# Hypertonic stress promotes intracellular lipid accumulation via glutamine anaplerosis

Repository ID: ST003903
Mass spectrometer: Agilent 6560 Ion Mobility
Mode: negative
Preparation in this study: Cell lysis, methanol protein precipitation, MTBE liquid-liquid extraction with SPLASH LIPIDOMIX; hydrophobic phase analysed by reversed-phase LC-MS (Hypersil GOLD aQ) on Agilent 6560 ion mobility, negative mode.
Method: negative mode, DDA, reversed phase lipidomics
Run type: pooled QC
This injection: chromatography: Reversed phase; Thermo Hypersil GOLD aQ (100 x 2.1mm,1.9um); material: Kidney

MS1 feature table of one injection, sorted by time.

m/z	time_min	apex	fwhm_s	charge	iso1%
775.046	16.95	3.7e3	72	-	-
631.025	16.95	3.5e3	38	-	-
663.039	16.95	3.5e3	13	-	-
497.021	16.96	4.8e3	41	-	-
371.010	16.96	4.2e3	81	-	-
216.991	16.96	3.9e3	17	-	-
851.053	16.96	3.9e3	17	-	-
296.999	16.96	3.8e3	7	-	-
915.061	16.96	3.5e3	16	-	-
379.007	16.96	3.5e3	15	-	-
855.054	16.96	3.4e3	141	-	-
309.000	16.98	5.7e3	93	-	-
144.992	16.98	5.5e3	123	-	-
633.032	16.98	4.4e3	50	-	-
507.014	16.98	4.2e3	11	-	-
1039.802	16.98	4.2e3	6	-	-
547.024	16.98	4.1e3	59	-	-
757.042	16.98	3.9e3	19	-	-
1396.933	16.98	3.9e3	30	-	-
591.029	16.98	3.4e3	47	-	-
585.030	16.98	3.4e3	22	-	-
242.989	16.99	5.0e3	45	-	-
387.017	16.99	4.3e3	28	-	-
495.009	16.99	4.2e3	6	-	-
399.011	16.99	4.0e3	50	-	-
479.020	16.99	3.9e3	65	-	-
761.044	16.99	3.9e3	107	-	-
745.042	16.99	3.8e3	57	-	-
863.054	16.99	3.7e3	94	-	-
521.015	16.99	3.7e3	5	-	-
953.063	16.99	3.5e3	31	-	-
212.997	16.99	3.3e3	5	-	-
1447.961	17.01	1.0e4	16	1	91
567.024	17.01	4.2e3	38	-	-
725.040	17.01	4.2e3	75	-	-
361.007	17.01	4.2e3	67	-	-
533.024	17.01	4.2e3	55	-	-
563.026	17.01	4.0e3	114	-	-
677.040	17.01	4.0e3	18	-	-
611.036	17.01	3.6e3	7	-	-
1473.977	17.02	4.3e3	22	1	79
435.014	17.02	4.3e3	138	-	-
625.034	17.02	3.9e3	56	-	-
345.006	17.02	3.7e3	5	-	-
791.046	17.02	3.7e3	48	-	-
299.004	17.02	3.7e3	9	-	-
671.033	17.02	3.4e3	9	-	-
487.016	17.04	5.2e3	7	-	-
421.012	17.04	4.7e3	58	-	-
401.010	17.04	4.6e3	18	-	-
765.045	17.04	4.4e3	80	-	-
513.020	17.04	4.3e3	25	-	-
411.012	17.04	4.2e3	43	-	-
787.047	17.04	3.9e3	15	-	-
439.010	17.04	3.8e3	21	-	-
917.888	17.04	3.6e3	16	-	-
485.022	17.04	3.5e3	6	-	-
523.027	17.04	3.4e3	6	-	-
325.007	17.04	3.4e3	7	-	-
967.792	17.05	7.9e3	8	-	-
942.713	17.05	7.6e3	22	-	-
437.017	17.05	4.5e3	80	-	-
335.002	17.05	4.1e3	12	-	-
445.007	17.05	3.9e3	17	-	-
829.058	17.05	3.6e3	18	-	-
889.056	17.05	3.5e3	60	-	-
241.008	17.05	3.5e3	39	-	-
992.803	17.07	4.2e3	12	1	61
427.015	17.07	3.9e3	53	-	-
349.002	17.07	3.6e3	4	-	-
419.013	17.07	3.6e3	10	-	-
687.041	17.07	3.5e3	33	-	-
603.033	17.07	3.5e3	65	-	-
695.042	17.07	3.4e3	11	-	-
263.012	17.07	3.3e3	3	-	-
355.012	17.08	5.2e3	118	-	-
389.010	17.08	4.6e3	58	-	-
505.021	17.08	4.4e3	43	-	-
695.033	17.08	4.3e3	19	-	-
599.028	17.08	4.1e3	49	-	-
1044.935	17.08	4.1e3	77	-	-
501.023	17.08	4.1e3	16	-	-
707.041	17.08	3.9e3	66	-	-
729.041	17.08	3.9e3	115	-	-
266.987	17.08	3.9e3	15	-	-
711.041	17.08	3.8e3	77	-	-
927.062	17.08	3.5e3	55	-	-
966.788	17.09	1.0e4	8	-	-
557.027	17.09	3.9e3	49	-	-
451.019	17.09	3.8e3	11	-	-
637.029	17.09	3.8e3	22	-	-
459.017	17.09	3.6e3	65	-	-
387.011	17.09	3.6e3	6	-	-
491.020	17.09	3.5e3	32	-	-
917.058	17.09	3.4e3	77	-	-
359.002	17.11	4.7e3	33	-	-
637.034	17.11	3.8e3	47	-	-
657.040	17.11	3.7e3	8	-	-
521.024	17.11	3.5e3	42	-	-
881.060	17.11	3.4e3	22	-	-
